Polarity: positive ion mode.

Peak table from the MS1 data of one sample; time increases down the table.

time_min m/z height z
1.97 359.191 3.7e3 -
1.98 328.695 1.1e4 2
1.98 305.086 8.3e3 -
1.98 590.122 7.8e3 -
1.98 452.097 5.8e3 2
1.98 471.069 3.8e3 2
1.98 314.539 3.5e3 -
1.98 479.062 3.4e3 -
1.98 265.080 9.1e3 -
1.98 509.220 7.5e3 2
1.98 534.216 5.1e3 2
1.98 460.091 3.8e3 -
1.98 523.225 3.8e3 -
1.99 487.239 3.2e3 2
2.00 236.999 3.4e3 -
2.00 112.006 3.0e3 -
2.01 218.977 4.5e3 -
2.01 272.169 4.2e3 -
2.01 255.010 3.3e3 -
2.02 198.940 1.3e4 -
2.02 273.955 1.2e4 -
2.02 188.920 1.2e4 -
2.02 100.112 8.4e3 -
2.02 151.035 7.7e3 -
2.02 77.038 7.1e3 -
2.02 368.847 6.2e3 -
2.02 343.199 3.6e3 -
2.02 337.196 3.6e3 -
2.02 86.096 3.0e3 -
2.02 229.143 3.0e3 -
2.02 216.953 3.0e3 -
2.02 358.181 2.7e3 -
2.02 236.073 8.4e3 -
2.02 239.966 5.2e3 -
2.02 220.023 3.3e3 -
2.02 274.968 3.2e3 -
2.03 326.144 4.9e3 -
2.03 176.552 4.3e3 -
2.04 272.936 6.3e3 -
2.04 427.226 5.5e3 -
2.05 255.598 4.9e3 -
2.05 247.128 6.3e3 -
2.05 218.974 4.8e3 -
2.05 438.743 2.7e3 -
2.06 273.058 4.1e3 -
2.06 271.916 2.8e3 -
2.06 168.565 2.6e3 1
2.07 370.210 3.0e3 -
2.07 572.520 4.2e3 -
2.07 572.768 4.2e3 -
2.08 272.936 6.6e3 -
2.08 146.976 2.7e3 -
2.08 137.970 2.6e3 -
2.09 282.907 2.6e3 -
2.09 218.977 4.9e3 -
2.09 302.194 3.8e3 -
2.10 172.071 5.9e3 1
2.11 195.123 1.3e4 -
2.11 233.077 1.1e4 1
2.11 217.372 5.4e3 -
2.11 138.542 4.6e3 -
2.11 117.037 4.5e3 -
2.11 242.100 8.9e3 -
2.11 150.049 4.9e3 -
2.11 276.075 4.2e3 -
2.11 299.092 3.9e3 -
2.11 129.538 3.2e3 -
2.11 201.130 3.2e3 -
2.12 236.073 6.3e3 -
2.13 252.074 1.2e4 -
2.14 218.974 4.5e3 -
2.14 310.174 3.4e3 1
2.14 300.690 2.8e3 2
2.15 409.169 3.1e3 -
2.15 247.128 1.5e4 -
2.15 424.193 6.9e3 2
2.15 89.507 3.3e3 -
2.15 201.124 3.2e3 -
2.16 185.023 7.6e3 -
2.16 231.904 4.6e3 -
2.16 145.000 2.9e3 -
2.16 272.936 7.1e3 -
2.16 279.092 7.0e3 1
2.16 282.907 3.0e3 -
2.16 381.213 2.7e3 -
2.17 431.532 7.1e3 3
2.17 220.026 2.9e3 -
2.18 272.933 7.3e3 -
2.20 207.110 1.6e4 1
2.20 201.044 1.4e4 -
2.20 98.536 6.4e3 -
2.20 218.034 3.2e3 -
2.20 312.192 2.9e3 1
2.20 89.531 4.1e3 -
2.20 107.542 3.3e3 -
2.21 118.122 6.8e3 -
2.21 257.979 6.8e3 -
2.21 433.564 3.5e3 -
2.22 139.018 1.0e4 -
2.22 282.907 2.7e3 -
